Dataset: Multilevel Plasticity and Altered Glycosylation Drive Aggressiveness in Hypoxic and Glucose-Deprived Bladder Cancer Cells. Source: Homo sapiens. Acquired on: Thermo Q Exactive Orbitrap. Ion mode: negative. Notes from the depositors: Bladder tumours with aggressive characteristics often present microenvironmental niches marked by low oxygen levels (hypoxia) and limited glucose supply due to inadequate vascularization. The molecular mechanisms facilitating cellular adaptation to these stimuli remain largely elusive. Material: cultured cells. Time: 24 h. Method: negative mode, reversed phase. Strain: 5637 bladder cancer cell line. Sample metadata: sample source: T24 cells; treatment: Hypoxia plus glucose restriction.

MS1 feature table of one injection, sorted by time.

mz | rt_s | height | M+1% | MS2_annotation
99.925 | 699 | 2.2e6 | - |
126.928 | 699 | 1.3e6 | 6 |
157.918 | 699 | 1.2e6 | - |
147.007 | 699 | 1.1e6 | - |
139.929 | 699 | 1.0e6 | - |
109.933 | 699 | 9.9e5 | - |
137.010 | 699 | 8.8e5 | 6 |
286.977 | 699 | 8.3e5 | 8 |
170.022 | 699 | 8.0e5 | - |
90.009 | 699 | 7.8e5 | - |
105.919 | 699 | 6.2e5 | - |
178.880 | 701 | 3.1e6 | 3 |
169.015 | 701 | 8.7e5 | 8 |
227.083 | 701 | 7.9e5 | - |
309.175 | 702 | 2.3e6 | 15 |
311.170 | 703 | 4.6e6 | 17 | C17H27O3S-
158.975 | 710 | 3.6e6 | 3 |
117.928 | 710 | 1.4e6 | - |
218.965 | 710 | 7.7e5 | - |
136.891 | 713 | 4.6e6 | - |
265.149 | 714 | 5.2e6 | 12 |
297.154 | 714 | 7.2e5 | - |
353.201 | 715 | 7.7e5 | - |
325.185 | 720 | 7.1e6 | 19 |
293.180 | 720 | 4.3e6 | 14 |
79.956 | 722 | 2.8e6 | - |
144.991 | 732 | 4.8e6 | - |
339.201 | 739 | 6.1e6 | 21 |
283.265 | 741 | 1.5e7 | 19 |
134.894 | 741 | 9.7e6 | - |
199.058 | 741 | 1.6e6 | 6 |
144.991 | 743 | 5.0e6 | - |
337.207 | 744 | 8.9e5 | 17 |
175.873 | 749 | 3.7e6 | - |
309.281 | 749 | 7.5e5 | 21 |
145.897 | 752 | 1.5e6 | - |
599.503 | 755 | 7.0e5 | 41 |
79.956 | 760 | 6.2e6 | - |
144.991 | 760 | 5.7e6 | - |
175.873 | 761 | 6.0e6 | - |
137.940 | 767 | 2.1e6 | - |
485.284 | 767 | 1.1e6 | 31 |
146.010 | 768 | 1.0e7 | - |
79.956 | 768 | 1.0e7 | - |
146.965 | 768 | 3.8e6 | - |
256.839 | 773 | 2.0e6 | - |
112.936 | 773 | 8.7e5 | - |
144.991 | 774 | 6.5e6 | - |
143.901 | 776 | 2.2e7 | - |
146.010 | 776 | 9.8e6 | - |
79.956 | 776 | 9.7e6 | - |
175.873 | 776 | 7.6e6 | - |
135.944 | 776 | 7.3e6 | 3 |
145.897 | 776 | 3.0e6 | - |
95.916 | 776 | 1.8e6 | - |
177.869 | 776 | 1.4e6 | - |
169.904 | 776 | 8.5e5 | - |
288.811 | 776 | 6.3e5 | - |
134.894 | 777 | 6.3e6 | - |
141.923 | 777 | 5.1e6 | - |
146.965 | 777 | 3.6e6 | - |
139.006 | 777 | 2.3e6 | - |
224.866 | 782 | 1.1e7 | - |
226.862 | 782 | 2.0e6 | - |
144.909 | 782 | 1.9e6 | - |
491.720 | 782 | 8.7e5 | 57 |
135.944 | 784 | 5.0e6 | - |
79.956 | 785 | 9.5e6 | - |
134.894 | 785 | 6.2e6 | - |
303.234 | 786 | 9.4e6 | - |
146.965 | 786 | 3.8e6 | - |
144.991 | 787 | 7.0e6 | - |
597.487 | 789 | 6.2e5 | 38 |
134.894 | 791 | 6.0e6 | - |
141.923 | 793 | 4.7e6 | - |
146.010 | 794 | 9.8e6 | - |
144.991 | 794 | 7.3e6 | - |
160.911 | 794 | 1.8e6 | - |
111.929 | 794 | 1.8e6 | - |
192.894 | 794 | 1.4e6 | - |
158.911 | 795 | 1.9e6 | - |
146.965 | 799 | 4.7e6 | - |
146.908 | 799 | 1.1e6 | - |
134.894 | 801 | 5.7e6 | - |
141.923 | 802 | 4.7e6 | - |
146.965 | 811 | 4.7e6 | - |
125.928 | 811 | 2.8e6 | - |
141.923 | 815 | 4.4e6 | - |
886.557 | 815 | 8.9e5 | - |
134.894 | 817 | 5.3e6 | - |
146.010 | 818 | 9.2e6 | - |
123.030 | 818 | 9.7e5 | - |
144.991 | 819 | 8.7e6 | 3 |
158.911 | 819 | 1.9e6 | - |
146.010 | 822 | 8.9e6 | - |
146.908 | 822 | 1.4e6 | - |
134.894 | 823 | 5.6e6 | - |
135.944 | 823 | 3.3e6 | - |
143.901 | 823 | 2.5e6 | - |
135.944 | 827 | 3.2e6 | - |
158.911 | 827 | 1.8e6 | - |
134.894 | 829 | 6.0e6 | - |
146.965 | 829 | 4.9e6 | - |
125.928 | 829 | 2.7e6 | - |
160.911 | 829 | 1.6e6 | - |
146.965 | 834 | 4.9e6 | - |
885.553 | 834 | 1.8e6 | - | PI 38:4, C47H83O13P [M-H]-
134.894 | 835 | 5.6e6 | - |
141.923 | 835 | 4.5e6 | - |
158.911 | 835 | 2.1e6 | - |
160.911 | 835 | 1.7e6 | - |
146.010 | 837 | 9.2e6 | - |
135.944 | 837 | 4.0e6 | - |
143.901 | 841 | 2.9e6 | - |
146.908 | 841 | 1.2e6 | - |
83.024 | 841 | 6.2e5 | - |
146.010 | 845 | 9.6e6 | - |
160.911 | 845 | 1.9e6 | - |
146.965 | 846 | 4.7e6 | - |
134.894 | 847 | 5.6e6 | - |
135.944 | 847 | 4.9e6 | - |
148.906 | 851 | 6.1e5 | - |
146.908 | 853 | 1.3e6 | - |
146.010 | 855 | 9.4e6 | - |
135.944 | 855 | 5.2e6 | - |
141.923 | 855 | 4.3e6 | - |
158.975 | 855 | 2.2e6 | - |
118.004 | 855 | 1.7e6 | - |
143.901 | 861 | 2.7e6 | - |
158.911 | 861 | 2.1e6 | - |
134.894 | 865 | 5.5e6 | - |
146.908 | 866 | 1.2e6 | - |
146.010 | 867 | 9.3e6 | - |
144.991 | 867 | 6.3e6 | - |
141.923 | 867 | 4.4e6 | - |
158.911 | 875 | 2.1e6 | - |
146.965 | 878 | 4.6e6 | - |
146.908 | 878 | 1.4e6 | - |
148.906 | 878 | 6.9e5 | - |
141.923 | 882 | 4.2e6 | - |
135.944 | 883 | 4.0e6 | - |
160.911 | 883 | 1.9e6 | - |
857.522 | 886 | 1.1e6 | 52 |
135.944 | 889 | 4.1e6 | - |
158.975 | 889 | 2.4e6 | - |
146.010 | 890 | 8.6e6 | - |
141.923 | 890 | 4.0e6 | - |
804.579 | 890 | 9.8e5 | - | PC 34:1, C42H82NO8P [M+HCOO]-
134.894 | 891 | 4.8e6 | - |
160.911 | 894 | 1.9e6 | - |
134.894 | 898 | 5.0e6 | - |
146.965 | 898 | 4.5e6 | - |
158.911 | 901 | 2.0e6 | - |
144.991 | 906 | 4.8e6 | - |
158.975 | 914 | 3.0e6 | - |
883.538 | 914 | 1.7e6 | 54 | PI 38:5, C47H81O13P [M-H]-
134.894 | 919 | 1.1e7 | - |
146.965 | 919 | 1.1e7 | - |
158.975 | 919 | 3.0e6 | - |
125.928 | 919 | 2.8e6 | - |
156.963 | 919 | 1.5e6 | - |
169.834 | 919 | 6.4e5 | - |
141.923 | 921 | 4.1e6 | - |
160.911 | 921 | 2.0e6 | - |
124.991 | 921 | 7.5e5 | - |
172.039 | 922 | 6.4e5 | 10 |
465.306 | 923 | 1.4e6 | 29 |
154.036 | 923 | 8.9e5 | - |
116.928 | 925 | 9.9e6 | - |
135.944 | 925 | 3.6e6 | - |
158.975 | 925 | 3.1e6 | - |
158.911 | 925 | 2.2e6 | - |
160.911 | 925 | 2.0e6 | - |
139.006 | 925 | 2.0e6 | - |
146.010 | 926 | 8.4e6 | - |
144.991 | 926 | 4.4e6 | - |
141.923 | 926 | 4.3e6 | - |
776.548 | 929 | 6.1e5 | - |
112.985 | 930 | 7.1e7 | 2 |
129.975 | 930 | 1.1e7 | - |
114.935 | 930 | 6.0e6 | - |
116.934 | 930 | 3.3e6 | - |
214.833 | 930 | 6.5e5 | - |
242.944 | 931 | 3.3e7 | 4 |
158.978 | 931 | 3.2e7 | 2 |
310.932 | 931 | 1.5e7 | 6 |
146.908 | 931 | 1.5e7 | - |
288.937 | 931 | 1.3e7 | 13 |
226.966 | 931 | 1.2e7 | 12 |
378.920 | 931 | 1.2e7 | 6 |
440.890 | 931 | 1.1e7 | - |
372.903 | 931 | 1.0e7 | - |
123.901 | 931 | 1.0e7 | - |
508.878 | 931 | 6.9e6 | 9 |
148.906 | 931 | 6.3e6 | - |
155.874 | 931 | 5.8e6 | - |
125.899 | 931 | 5.6e6 | - |
294.954 | 931 | 5.5e6 | 13 |
178.880 | 931 | 5.2e6 | - |
356.925 | 931 | 4.4e6 | 17 |
576.866 | 931 | 4.1e6 | - |
159.979 | 931 | 4.0e6 | 12 |
157.872 | 931 | 3.5e6 | - |
570.849 | 931 | 3.5e6 | - |
424.913 | 931 | 3.5e6 | - |
393.895 | 931 | 3.4e6 | - |
394.892 | 931 | 3.4e6 | 7 |
325.907 | 931 | 3.3e6 | - |
272.960 | 931 | 2.5e6 | - |
109.051 | 931 | 2.5e6 | - |
492.901 | 931 | 2.3e6 | - |
130.983 | 931 | 2.1e6 | - |
638.836 | 931 | 2.1e6 | - |
180.879 | 931 | 1.9e6 | - |
554.871 | 931 | 1.8e6 | - |
486.884 | 931 | 1.7e6 | - |
644.853 | 931 | 1.6e6 | - |
127.897 | 931 | 1.5e6 | - |
523.853 | 931 | 1.5e6 | - |
560.888 | 931 | 1.3e6 | - |
622.859 | 931 | 1.1e6 | - |
706.824 | 931 | 1.0e6 | - |
246.849 | 931 | 8.7e5 | - |
592.839 | 931 | 8.7e5 | - |
244.964 | 931 | 8.6e5 | - |
136.062 | 931 | 8.6e5 | - |
342.765 | 931 | 8.3e5 | - |
159.869 | 931 | 7.4e5 | - |
274.957 | 931 | 7.0e5 | - |
591.841 | 931 | 7.0e5 | - |
246.937 | 931 | 6.7e5 | - |
461.883 | 931 | 6.1e5 | - |
199.850 | 931 | 5.8e5 | - |
246.805 | 931 | 5.7e5 | - |
174.956 | 933 | 1.3e8 | 4 |
304.915 | 933 | 2.2e7 | 5 |
189.931 | 933 | 1.6e7 | - |
319.890 | 933 | 1.2e7 | - |
145.941 | 933 | 1.0e7 | 3 |
146.961 | 933 | 8.8e6 | - |
257.920 | 933 | 5.1e6 | - |
387.878 | 933 | 3.5e6 | - |
303.913 | 933 | 3.5e6 | - |
335.863 | 933 | 3.2e6 | - |
502.861 | 933 | 3.1e6 | - |
178.949 | 933 | 2.9e6 | - |
96.959 | 933 | 2.8e6 | - |
276.915 | 933 | 2.6e6 | 20 |
456.863 | 933 | 2.5e6 | 9 |
334.866 | 933 | 2.5e6 | - |
434.873 | 933 | 2.3e6 | - |
455.866 | 933 | 2.1e6 | - |
101.951 | 933 | 1.6e6 | - |
524.851 | 933 | 1.6e6 | - |
518.833 | 933 | 1.6e6 | - |
450.846 | 933 | 1.6e6 | - |
586.822 | 933 | 1.6e6 | - |
449.849 | 933 | 1.5e6 | - |
517.837 | 933 | 1.5e6 | - |
306.870 | 933 | 1.3e6 | - |
418.896 | 933 | 1.2e6 | - |
585.824 | 933 | 1.2e6 | - |
275.918 | 933 | 1.2e6 | - |
102.922 | 933 | 1.1e6 | - |
171.139 | 933 | 1.1e6 | 12 |
533.809 | 933 | 1.1e6 | - |
89.940 | 933 | 1.0e6 | - |
182.068 | 933 | 9.4e5 | - |
471.838 | 933 | 9.0e5 | - |
308.908 | 933 | 8.9e5 | - |
465.821 | 933 | 8.4e5 | - |
175.951 | 933 | 8.1e5 | - |
654.809 | 933 | 7.7e5 | - |
118.965 | 933 | 7.6e5 | - |
255.234 | 933 | 7.2e5 | - |
305.911 | 933 | 6.7e5 | - |
490.839 | 933 | 6.3e5 | - |
188.972 | 933 | 6.3e5 | - |
146.938 | 934 | 1.8e7 | 2 |
180.973 | 934 | 1.6e7 | 7 |
320.887 | 934 | 1.1e7 | 6 |
307.868 | 934 | 4.5e6 | - |
388.875 | 934 | 4.1e6 | 10 |
102.948 | 934 | 3.5e6 | - |
98.906 | 934 | 2.4e6 | - |
188.933 | 934 | 1.7e6 | - |
100.904 | 934 | 1.1e6 | - |
360.880 | 934 | 7.3e5 | - |
316.859 | 934 | 6.4e5 | - |
292.892 | 934 | 6.1e5 | - |
206.951 | 934 | 6.0e5 | - |
110.942 | 934 | 5.9e5 | - |
190.928 | 935 | 2.5e7 | 3 |
154.974 | 935 | 9.7e6 | - |
258.917 | 935 | 4.3e6 | 4 |
326.904 | 935 | 3.2e6 | 7 |
143.107 | 935 | 2.0e6 | 10 |
126.979 | 935 | 1.4e6 | - |
233.962 | 935 | 1.3e6 | - |
144.943 | 935 | 1.2e6 | - |
472.835 | 935 | 9.6e5 | - |
235.960 | 935 | 9.1e5 | - |
150.962 | 935 | 8.3e5 | - |
534.806 | 935 | 7.3e5 | - |
308.865 | 936 | 4.5e6 | 7 |
466.818 | 936 | 7.2e5 | - |
262.859 | 936 | 6.8e5 | - |
108.988 | 937 | 1.4e6 | - |
148.967 | 937 | 1.3e6 | - |
124.983 | 937 | 1.0e6 | - |
250.859 | 937 | 6.5e5 | - |
136.983 | 937 | 6.4e5 | - |
202.961 | 937 | 6.0e5 | - |
203.937 | 939 | 6.3e5 | - |
178.978 | 940 | 1.8e8 | 4 |
150.982 | 940 | 6.1e7 | 2 |
206.973 | 940 | 2.2e7 | 5 |
228.961 | 940 | 1.3e7 | 1 |
134.865 | 940 | 8.9e6 | - |
132.867 | 940 | 8.7e6 | - |
134.987 | 940 | 4.6e6 | - | C2H3N2O3S-
210.962 | 940 | 4.2e6 | - |
106.992 | 940 | 3.1e6 | - |
136.862 | 940 | 2.6e6 | - |
306.946 | 940 | 2.1e6 | - |
122.987 | 940 | 1.7e6 | - |
210.950 | 940 | 1.2e6 | - |
182.967 | 940 | 1.1e6 | - |
298.836 | 940 | 7.2e5 | 15 |
118.008 | 940 | 5.8e5 | - |
356.894 | 940 | 5.7e5 | - |
229.959 | 940 | 5.6e5 | - |
252.947 | 941 | 2.0e6 | - |
238.958 | 941 | 1.5e6 | - |
182.954 | 941 | 1.4e6 | - |
318.896 | 941 | 1.4e6 | - |
200.965 | 941 | 9.8e5 | - |
334.941 | 941 | 8.3e5 | - |
380.867 | 941 | 7.5e5 | - |
128.877 | 941 | 5.6e5 | - |
217.989 | 943 | 1.0e7 | 6 |
189.994 | 943 | 5.2e6 | 4 |
250.908 | 943 | 3.7e6 | 3 |
256.956 | 943 | 3.3e6 | - |
178.984 | 943 | 8.2e5 | - |
280.941 | 943 | 7.5e5 | - |
245.984 | 943 | 6.9e5 | - |
338.918 | 943 | 5.7e5 | - |
168.949 | 944 | 9.9e5 | - |
162.839 | 944 | 7.3e5 | - |
159.886 | 944 | 6.7e5 | - |
267.972 | 944 | 6.7e5 | - |
225.002 | 944 | 6.6e5 | - |
146.965 | 945 | 1.4e6 | - |
178.952 | 945 | 5.6e5 | - |
300.891 | 946 | 6.3e5 | - |
240.879 | 946 | 6.3e5 | - |
167.973 | 948 | 1.3e6 | - |
278.903 | 948 | 8.4e5 | - |
195.968 | 951 | 4.2e6 | - |
367.837 | 951 | 6.6e5 | - |
267.911 | 955 | 2.5e6 | - |
295.906 | 955 | 1.0e6 | - |
239.916 | 955 | 9.8e5 | - |
178.987 | 955 | 5.9e5 | - |
161.925 | 957 | 1.4e6 | - |
324.860 | 957 | 1.2e6 | - |
135.946 | 957 | 5.9e5 | - |
278.854 | 958 | 2.1e6 | - |
156.939 | 962 | 8.4e5 | - |
213.888 | 963 | 2.0e6 | - |
395.782 | 963 | 5.9e5 | - |
241.883 | 970 | 8.7e5 | - |
313.814 | 970 | 5.9e5 | - |
174.956 | 984 | 7.2e6 | - |
174.956 | 1008 | 7.8e6 | - |
174.956 | 1018 | 8.2e6 | - |
